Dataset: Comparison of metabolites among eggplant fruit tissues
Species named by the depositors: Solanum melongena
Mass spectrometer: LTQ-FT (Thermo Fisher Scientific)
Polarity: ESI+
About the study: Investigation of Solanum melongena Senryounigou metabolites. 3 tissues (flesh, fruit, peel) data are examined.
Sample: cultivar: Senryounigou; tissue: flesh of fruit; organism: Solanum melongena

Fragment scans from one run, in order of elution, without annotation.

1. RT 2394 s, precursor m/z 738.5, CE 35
#m/z | 相対強度
597.5 | 1000
598.5 | 369
595.5 | 267
721.6 | 51

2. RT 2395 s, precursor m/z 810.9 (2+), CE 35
#m/z | 相対強度
736.6 | 1000
679.9 | 410
680.6 | 362
1164.6 | 230
737.6 | 224
788.2 | 163
722.4 | 128
1165.6 | 126
666.7 | 118
1065.6 | 110

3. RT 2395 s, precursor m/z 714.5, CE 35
#m/z | 相対強度
573.5 | 1000
574.5 | 345
600.6 | 60
601.6 | 48

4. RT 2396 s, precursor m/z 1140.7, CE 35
#m/z | 相対強度
1081.6 | 1000
1082.7 | 596
1121.7 | 288
1122.6 | 221
1083.7 | 200
1123.7 | 117
1084.7 | 53
1081.0 | 45

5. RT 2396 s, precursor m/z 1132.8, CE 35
#m/z | 相対強度
1101.5 | 1000
1102.5 | 49
1043.4 | 41

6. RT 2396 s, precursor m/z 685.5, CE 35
#m/z | 相対強度
573.4 | 1000
317.3 | 67
574.4 | 47

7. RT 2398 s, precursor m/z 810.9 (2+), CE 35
#m/z | 相対強度
736.6 | 1000
679.9 | 332
680.6 | 307
722.7 | 202
737.7 | 197
1164.7 | 188
666.1 | 163
788.1 | 139
1221.7 | 95
1165.6 | 91

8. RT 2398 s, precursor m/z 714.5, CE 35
#m/z | 相対強度
573.5 | 1000
574.5 | 375
601.5 | 49
600.4 | 47

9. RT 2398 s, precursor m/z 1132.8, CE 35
#m/z | 相対強度
1101.5 | 1000
1102.4 | 80
1043.6 | 45

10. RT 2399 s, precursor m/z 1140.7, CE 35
#m/z | 相対強度
1081.6 | 1000
1082.6 | 598
1121.7 | 382
1122.7 | 280
1083.6 | 240
1084.7 | 91
1123.7 | 87
1010.5 | 52

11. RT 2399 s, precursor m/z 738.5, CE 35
#m/z | 相対強度
597.5 | 1000
598.5 | 364
595.4 | 262
721.4 | 106

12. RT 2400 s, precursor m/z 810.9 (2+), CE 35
#m/z | 相対強度
736.7 | 1000
680.1 | 576
1164.6 | 219
737.6 | 194
788.2 | 182
666.5 | 117
1221.6 | 114
681.1 | 100
723.1 | 92
722.4 | 90

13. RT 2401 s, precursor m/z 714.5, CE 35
#m/z | 相対強度
573.5 | 1000
574.6 | 431
600.5 | 66
601.6 | 43

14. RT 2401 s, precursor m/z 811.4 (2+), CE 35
#m/z | 相対強度
736.6 | 1000
679.8 | 421
680.6 | 358
1164.6 | 181
737.5 | 160
788.1 | 160
722.7 | 141
1165.6 | 99
665.9 | 89
666.5 | 89

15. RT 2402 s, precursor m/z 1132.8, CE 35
#m/z | 相対強度
1101.5 | 1000
665.4 | 63
1102.7 | 53

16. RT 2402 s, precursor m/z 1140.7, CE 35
#m/z | 相対強度
1081.6 | 1000
1082.6 | 565
1121.7 | 364
1122.7 | 221
1083.6 | 183
1123.6 | 78
1084.8 | 58
1010.6 | 46

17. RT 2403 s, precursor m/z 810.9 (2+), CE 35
#m/z | 相対強度
736.6 | 1000
680.1 | 635
1164.5 | 200
666.1 | 193
788.2 | 186
737.6 | 175
722.6 | 163
1165.6 | 122
1065.6 | 116
793.2 | 107

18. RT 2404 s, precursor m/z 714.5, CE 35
#m/z | 相対強度
573.4 | 1000
574.5 | 404
600.5 | 81
601.5 | 58

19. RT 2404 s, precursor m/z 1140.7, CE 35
#m/z | 相対強度
1081.6 | 1000
1082.7 | 566
1121.6 | 496
1122.7 | 238
1083.7 | 221
1123.8 | 109
1084.7 | 44
1124.6 | 42
1010.6 | 40

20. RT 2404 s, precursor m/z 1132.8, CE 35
#m/z | 相対強度
1101.4 | 1000
1102.4 | 107
665.4 | 41

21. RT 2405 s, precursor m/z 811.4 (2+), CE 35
#m/z | 相対強度
736.7 | 1000
680.1 | 531
737.6 | 227
1164.6 | 183
788.2 | 175
681.1 | 118
722.6 | 114
666.2 | 112
1165.6 | 92
1221.7 | 81

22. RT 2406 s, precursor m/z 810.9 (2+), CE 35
#m/z | 相対強度
736.6 | 1000
680.1 | 550
737.6 | 214
1164.5 | 145
788.1 | 139
1165.5 | 122
723.1 | 104
665.8 | 98
1065.5 | 96
681.1 | 88

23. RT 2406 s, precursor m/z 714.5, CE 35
#m/z | 相対強度
573.5 | 1000
574.6 | 342
600.6 | 68
601.7 | 50

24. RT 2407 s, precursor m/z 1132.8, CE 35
#m/z | 相対強度
1101.4 | 1000
1102.5 | 55
665.4 | 48
1043.6 | 48

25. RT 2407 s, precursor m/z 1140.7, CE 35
#m/z | 相対強度
1081.6 | 1000
1082.6 | 547
1121.7 | 372
1122.7 | 260
1083.7 | 178
1123.7 | 90
1084.7 | 53
1010.5 | 43

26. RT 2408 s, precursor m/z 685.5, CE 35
#m/z | 相対強度
573.4 | 1000
574.6 | 69
317.4 | 67

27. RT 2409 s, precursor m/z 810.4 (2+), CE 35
#m/z | 相対強度
737.1 | 1000
680.1 | 935
736.4 | 816
788.1 | 350
722.6 | 244
1164.6 | 241
666.5 | 185
680.9 | 171
1165.5 | 167
793.2 | 155

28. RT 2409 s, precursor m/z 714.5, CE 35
#m/z | 相対強度
573.5 | 1000
574.6 | 390
600.5 | 81
601.6 | 45

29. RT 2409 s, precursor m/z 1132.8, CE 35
#m/z | 相対強度
1101.5 | 1000
1102.4 | 77
1043.6 | 41

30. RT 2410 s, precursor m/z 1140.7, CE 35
#m/z | 相対強度
1081.6 | 1000
1082.6 | 613
1121.7 | 375
1122.6 | 270
1083.7 | 243
1123.6 | 111
1084.7 | 66
1010.6 | 64
1111.7 | 49
1053.6 | 41

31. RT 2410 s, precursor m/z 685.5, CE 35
#m/z | 相対強度
573.4 | 1000
317.4 | 127

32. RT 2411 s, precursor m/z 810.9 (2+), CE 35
#m/z | 相対強度
736.7 | 1000
680.1 | 724
1164.6 | 226
788.1 | 190
737.6 | 179
681.2 | 156
666.1 | 146
1165.7 | 122
1221.6 | 99
722.4 | 96

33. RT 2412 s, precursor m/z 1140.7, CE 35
#m/z | 相対強度
1081.7 | 1000
1082.6 | 565
1121.7 | 397
1122.7 | 250
1083.6 | 226
1123.7 | 104
1084.6 | 57
1010.6 | 40

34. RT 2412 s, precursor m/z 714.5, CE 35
#m/z | 相対強度
573.4 | 1000
574.5 | 352
600.6 | 82
601.5 | 53

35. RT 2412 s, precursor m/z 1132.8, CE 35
#m/z | 相対強度
1101.5 | 1000

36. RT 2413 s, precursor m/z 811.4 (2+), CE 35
#m/z | 相対強度
736.6 | 1000
680.1 | 540
737.6 | 233
1164.6 | 219
788.2 | 206
666.1 | 154
722.6 | 149
681.0 | 133
1165.6 | 101
793.7 | 79

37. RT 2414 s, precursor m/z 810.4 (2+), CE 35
#m/z | 相対強度
736.6 | 1000
680.6 | 310
679.8 | 262
666.2 | 189
1164.6 | 173
722.6 | 159
737.6 | 148
788.1 | 139
1165.6 | 119
1065.6 | 75

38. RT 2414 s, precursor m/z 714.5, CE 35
#m/z | 相対強度
573.5 | 1000
574.5 | 404
600.5 | 80
601.5 | 43

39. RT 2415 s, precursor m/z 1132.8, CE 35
#m/z | 相対強度
1101.5 | 1000
1102.5 | 52
665.3 | 48

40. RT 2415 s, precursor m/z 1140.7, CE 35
#m/z | 相対強度
1081.7 | 1000
1082.6 | 592
1121.7 | 358
1083.6 | 248
1122.6 | 232
1123.7 | 80
1084.7 | 71
1111.6 | 58

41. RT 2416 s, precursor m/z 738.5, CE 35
#m/z | 相対強度
597.4 | 1000
598.5 | 345
595.5 | 281
721.5 | 69

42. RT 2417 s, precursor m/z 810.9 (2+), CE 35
#m/z | 相対強度
737.2 | 1000
680.1 | 995
736.4 | 960
666.2 | 436
722.6 | 350
1164.6 | 270
788.2 | 235
681.0 | 223
1165.6 | 216
1065.6 | 147

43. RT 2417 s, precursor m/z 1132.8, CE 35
#m/z | 相対強度
1101.5 | 1000
665.6 | 50
1043.5 | 41

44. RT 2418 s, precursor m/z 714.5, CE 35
#m/z | 相対強度
573.5 | 1000
574.6 | 297
600.6 | 65
601.6 | 53

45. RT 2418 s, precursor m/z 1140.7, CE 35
#m/z | 相対強度
1081.6 | 1000
1082.6 | 496
1121.7 | 407
1122.7 | 227
1083.6 | 217
1123.7 | 87
1084.7 | 80
1010.6 | 61

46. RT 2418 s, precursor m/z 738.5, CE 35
#m/z | 相対強度
597.5 | 1000
598.5 | 357
595.6 | 269

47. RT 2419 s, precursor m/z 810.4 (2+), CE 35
#m/z | 相対強度
736.6 | 1000
680.1 | 621
737.5 | 197
1164.6 | 184
666.1 | 172
722.8 | 148
788.2 | 144
1165.6 | 124
681.1 | 117
1221.6 | 85

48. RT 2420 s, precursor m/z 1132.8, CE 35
#m/z | 相対強度
1101.5 | 1000

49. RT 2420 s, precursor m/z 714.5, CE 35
#m/z | 相対強度
573.5 | 1000
574.5 | 338
600.5 | 74
601.5 | 58

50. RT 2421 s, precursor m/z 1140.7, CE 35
#m/z | 相対強度
1081.6 | 1000
1082.6 | 616
1121.6 | 373
1083.6 | 250
1122.6 | 233
1123.7 | 86
1010.5 | 59
1084.6 | 42

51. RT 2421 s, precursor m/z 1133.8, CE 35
#m/z | 相対強度
1101.4 | 1000
1102.5 | 483

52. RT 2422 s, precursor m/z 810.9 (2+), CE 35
#m/z | 相対強度
680.1 | 1000
737.1 | 859
736.4 | 839
1164.6 | 322
722.7 | 249
1165.6 | 215
666.1 | 195
681.1 | 179
787.9 | 170
1221.6 | 154

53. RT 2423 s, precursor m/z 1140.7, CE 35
#m/z | 相対強度
1081.6 | 1000
1082.7 | 535
1121.7 | 389
1083.7 | 244
1122.7 | 208
1123.7 | 104
1084.7 | 60
1081.0 | 54
1010.7 | 45

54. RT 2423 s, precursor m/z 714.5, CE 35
#m/z | 相対強度
573.5 | 1000
574.5 | 347
600.5 | 67

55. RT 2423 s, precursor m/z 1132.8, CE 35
#m/z | 相対強度
1101.5 | 1000
1102.5 | 47
1043.6 | 46

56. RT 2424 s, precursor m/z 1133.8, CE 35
#m/z | 相対強度
1101.5 | 1000
1102.5 | 564

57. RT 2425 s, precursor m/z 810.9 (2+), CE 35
#m/z | 相対強度
737.1 | 1000
736.4 | 988
679.9 | 637
680.5 | 508
666.2 | 306
722.8 | 290
1164.6 | 261
788.0 | 203
1165.5 | 195
788.7 | 180

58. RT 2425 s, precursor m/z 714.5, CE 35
#m/z | 相対強度
573.5 | 1000
574.6 | 332
600.6 | 103
601.6 | 45

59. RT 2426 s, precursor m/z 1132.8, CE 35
#m/z | 相対強度
1101.5 | 1000
1043.6 | 47
665.4 | 43
1102.5 | 42

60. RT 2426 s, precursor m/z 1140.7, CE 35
#m/z | 相対強度
1081.6 | 1000
1082.7 | 586
1121.7 | 436
1122.7 | 247
1083.6 | 215
1123.7 | 92
1084.6 | 91
1010.7 | 50
1054.6 | 47

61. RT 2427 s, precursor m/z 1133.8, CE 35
#m/z | 相対強度
1101.5 | 1000
1102.5 | 498

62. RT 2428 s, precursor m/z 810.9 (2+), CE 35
#m/z | 相対強度
736.6 | 1000
680.1 | 635
1164.7 | 205
666.1 | 203
737.6 | 176
1165.6 | 144
788.2 | 125
681.0 | 98
722.4 | 92
793.7 | 86

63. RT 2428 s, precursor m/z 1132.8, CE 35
#m/z | 相対強度
1101.5 | 1000
1043.4 | 53

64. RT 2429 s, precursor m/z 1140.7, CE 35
#m/z | 相対強度
1081.6 | 1000
1082.6 | 577
1121.7 | 420
1083.7 | 218
1122.7 | 213
1123.7 | 81
1084.8 | 63
1010.5 | 58
1053.8 | 52
1054.8 | 46

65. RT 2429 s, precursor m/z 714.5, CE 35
#m/z | 相対強度
573.5 | 1000
574.5 | 369
600.5 | 86
601.5 | 64

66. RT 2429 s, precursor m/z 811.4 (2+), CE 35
#m/z | 相対強度
737.1 | 1000
736.4 | 910
680.6 | 491
679.8 | 462
1164.7 | 297
666.1 | 249
722.6 | 239
788.2 | 213
1165.6 | 162
793.3 | 158

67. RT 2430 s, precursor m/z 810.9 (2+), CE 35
#m/z | 相対強度
736.7 | 1000
680.1 | 579
737.6 | 195
788.1 | 176
1164.6 | 171
722.7 | 162
666.1 | 151
1165.6 | 140
681.1 | 110
1065.6 | 92

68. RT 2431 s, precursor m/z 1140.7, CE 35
#m/z | 相対強度
1081.6 | 1000
1082.7 | 635
1121.6 | 376
1122.7 | 288
1083.7 | 255
1123.7 | 122
1010.6 | 48
1053.7 | 45

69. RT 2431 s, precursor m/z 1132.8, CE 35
#m/z | 相対強度
1101.5 | 1000
1102.7 | 48

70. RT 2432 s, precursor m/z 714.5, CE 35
#m/z | 相対強度
573.5 | 1000
574.5 | 328
600.6 | 97
601.6 | 44

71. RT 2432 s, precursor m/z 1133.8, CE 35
#m/z | 相対強度
1101.5 | 1000
1102.5 | 471

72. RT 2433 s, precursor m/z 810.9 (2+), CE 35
#m/z | 相対強度
736.7 | 1000
680.1 | 604
722.7 | 196
737.6 | 195
788.0 | 173
1164.6 | 166
681.1 | 151
665.9 | 135
666.6 | 124
1165.7 | 111

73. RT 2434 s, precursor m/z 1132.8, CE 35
#m/z | 相対強度
1101.4 | 1000
1102.5 | 58

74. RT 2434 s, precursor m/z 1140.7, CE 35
#m/z | 相対強度
1081.6 | 1000
1082.6 | 542
1121.7 | 392
1122.7 | 223
1083.6 | 204
1123.7 | 98
1084.7 | 67
1111.8 | 51
1010.6 | 41

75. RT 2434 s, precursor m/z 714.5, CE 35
#m/z | 相対強度
573.5 | 1000
574.5 | 335
600.6 | 77
601.5 | 54

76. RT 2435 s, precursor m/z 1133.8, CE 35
#m/z | 相対強度
1101.5 | 1000
1102.5 | 458

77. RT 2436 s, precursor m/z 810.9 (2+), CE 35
#m/z | 相対強度
736.6 | 1000
680.1 | 542
788.2 | 212
737.6 | 190
1164.6 | 178
666.1 | 124
681.2 | 112
1165.6 | 104
722.5 | 81
723.2 | 76

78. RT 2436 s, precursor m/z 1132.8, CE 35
#m/z | 相対強度
1101.5 | 1000

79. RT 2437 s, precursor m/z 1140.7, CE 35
#m/z | 相対強度
1081.6 | 1000
1082.7 | 508
1121.6 | 332
1122.7 | 204
1083.7 | 203
1123.7 | 57
1084.7 | 44

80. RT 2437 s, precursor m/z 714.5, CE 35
#m/z | 相対強度
573.5 | 1000
574.6 | 380
601.5 | 105
600.5 | 58

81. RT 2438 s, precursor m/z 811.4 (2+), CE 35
#m/z | 相対強度
736.5 | 1000
680.1 | 801
737.1 | 756
1164.6 | 264
722.8 | 251
666.1 | 215
788.1 | 198
1165.6 | 153
1221.6 | 117
1065.5 | 116

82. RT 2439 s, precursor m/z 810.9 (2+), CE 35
#m/z | 相対強度
737.0 | 1000
736.4 | 893
680.7 | 512
679.9 | 500
1164.6 | 260
666.2 | 248
1165.6 | 214
722.6 | 209
787.9 | 200
1221.7 | 140

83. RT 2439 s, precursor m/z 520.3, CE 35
#m/z | 相対強度
184.1 | 1000
502.4 | 496
503.4 | 103
185.1 | 46

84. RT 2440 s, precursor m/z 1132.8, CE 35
#m/z | 相対強度
1101.4 | 1000
1043.5 | 51
1102.5 | 41

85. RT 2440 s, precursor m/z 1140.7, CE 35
#m/z | 相対強度
1081.7 | 1000
1082.7 | 558
1121.6 | 307
1122.7 | 223
1083.6 | 193
1123.8 | 76
1084.5 | 51
1053.7 | 43

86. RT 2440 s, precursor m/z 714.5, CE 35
#m/z | 相対強度
573.5 | 1000
574.6 | 360
600.6 | 86
601.7 | 54

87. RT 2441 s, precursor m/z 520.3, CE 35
#m/z | 相対強度
184.1 | 1000
502.4 | 482
503.5 | 93
185.1 | 41

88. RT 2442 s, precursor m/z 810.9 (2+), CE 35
#m/z | 相対強度
736.6 | 1000
679.8 | 336
680.5 | 286
1164.6 | 208
737.6 | 158
788.2 | 147
666.1 | 147
722.6 | 142
1165.6 | 94
1221.7 | 82

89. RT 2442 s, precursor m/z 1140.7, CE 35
#m/z | 相対強度
1081.6 | 1000
1082.7 | 561
1121.6 | 322
1122.6 | 239
1083.7 | 210
1123.7 | 92
1084.8 | 54
1053.6 | 43
1010.5 | 42

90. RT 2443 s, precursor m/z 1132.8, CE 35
#m/z | 相対強度
1101.4 | 1000
1102.5 | 45

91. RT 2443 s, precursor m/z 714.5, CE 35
#m/z | 相対強度
573.5 | 1000
574.5 | 371
600.5 | 99
601.5 | 67

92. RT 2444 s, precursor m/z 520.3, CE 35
#m/z | 相対強度
184.1 | 1000
502.4 | 488
503.4 | 135

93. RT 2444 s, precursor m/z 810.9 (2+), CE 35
#m/z | 相対強度
736.6 | 1000
680.1 | 482
1164.6 | 217
666.1 | 179
788.2 | 167
722.6 | 156
737.6 | 132
681.0 | 124
1221.5 | 93
1165.6 | 89

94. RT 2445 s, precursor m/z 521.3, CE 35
#m/z | 相対強度
184.1 | 1000
502.4 | 502
503.5 | 141
185.2 | 58

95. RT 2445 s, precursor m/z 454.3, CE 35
#m/z | 相対強度
436.2 | 1000
313.3 | 673
437.2 | 107
314.4 | 77

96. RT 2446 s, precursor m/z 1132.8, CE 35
#m/z | 相対強度
1101.4 | 1000
1102.5 | 59
1043.4 | 44

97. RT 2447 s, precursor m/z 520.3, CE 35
#m/z | 相対強度
184.2 | 1000
502.5 | 443
503.4 | 94

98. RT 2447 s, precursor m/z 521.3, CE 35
#m/z | 相対強度
184.1 | 1000
502.4 | 519
503.4 | 135
185.1 | 57

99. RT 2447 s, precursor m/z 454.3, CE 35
#m/z | 相対強度
436.2 | 1000
313.3 | 738
437.3 | 105
314.4 | 84
393.2 | 52

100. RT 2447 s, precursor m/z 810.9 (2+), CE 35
#m/z | 相対強度
680.1 | 1000
736.5 | 989
737.2 | 878
1164.6 | 336
722.7 | 317
788.2 | 293
665.8 | 199
1221.7 | 182
1165.5 | 177
680.9 | 175

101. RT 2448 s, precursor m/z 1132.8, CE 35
#m/z | 相対強度
1101.4 | 1000

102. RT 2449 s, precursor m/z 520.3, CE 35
#m/z | 相対強度
184.1 | 1000
502.5 | 511
503.5 | 106
185.2 | 41

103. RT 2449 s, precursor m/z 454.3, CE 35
#m/z | 相対強度
436.2 | 1000
313.3 | 721
437.3 | 127
314.5 | 87
393.3 | 54

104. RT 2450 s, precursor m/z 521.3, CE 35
#m/z | 相対強度
184.1 | 1000
502.4 | 487
503.4 | 135
185.1 | 55

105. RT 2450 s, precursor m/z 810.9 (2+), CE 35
#m/z | 相対強度
736.7 | 1000
680.1 | 584
1164.5 | 192
737.6 | 192
722.7 | 174
788.1 | 158
665.9 | 139
666.6 | 108
1221.6 | 101
1165.6 | 101

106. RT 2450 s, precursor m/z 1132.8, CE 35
#m/z | 相対強度
1101.4 | 1000
1102.5 | 73
665.4 | 47
1043.5 | 42

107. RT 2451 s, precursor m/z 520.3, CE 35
#m/z | 相対強度
184.1 | 1000
502.4 | 424
503.4 | 115
185.2 | 48

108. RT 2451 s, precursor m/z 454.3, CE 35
#m/z | 相対強度
436.2 | 1000
313.4 | 762
437.3 | 113
314.3 | 112
393.1 | 56

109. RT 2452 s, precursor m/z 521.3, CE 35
#m/z | 相対強度
184.1 | 1000
502.4 | 439
503.4 | 120
185.1 | 50

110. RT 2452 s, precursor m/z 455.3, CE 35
#m/z | 相対強度
436.2 | 1000
313.3 | 586
437.2 | 199
314.4 | 142

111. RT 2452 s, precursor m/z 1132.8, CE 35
#m/z | 相対強度
1101.4 | 1000
1043.6 | 56
1102.5 | 43

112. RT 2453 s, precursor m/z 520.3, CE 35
#m/z | 相対強度
184.1 | 1000
502.4 | 446
503.4 | 118

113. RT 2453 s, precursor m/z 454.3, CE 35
#m/z | 相対強度
436.2 | 1000
313.3 | 760
437.2 | 125
314.4 | 110
393.2 | 51

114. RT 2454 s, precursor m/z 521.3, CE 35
#m/z | 相対強度
184.1 | 1000
502.4 | 491
503.4 | 130
185.2 | 45

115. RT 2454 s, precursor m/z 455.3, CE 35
#m/z | 相対強度
436.2 | 1000
313.4 | 616
437.2 | 170
314.3 | 152
393.2 | 44

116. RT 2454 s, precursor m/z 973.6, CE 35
#m/z | 相対強度
520.3 | 1000
502.4 | 180

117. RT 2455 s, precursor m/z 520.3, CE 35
#m/z | 相対強度
184.1 | 1000
502.4 | 503
503.5 | 112
185.2 | 45

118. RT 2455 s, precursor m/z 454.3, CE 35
#m/z | 相対強度
436.2 | 1000
313.4 | 722
437.3 | 112
314.5 | 106
393.3 | 71
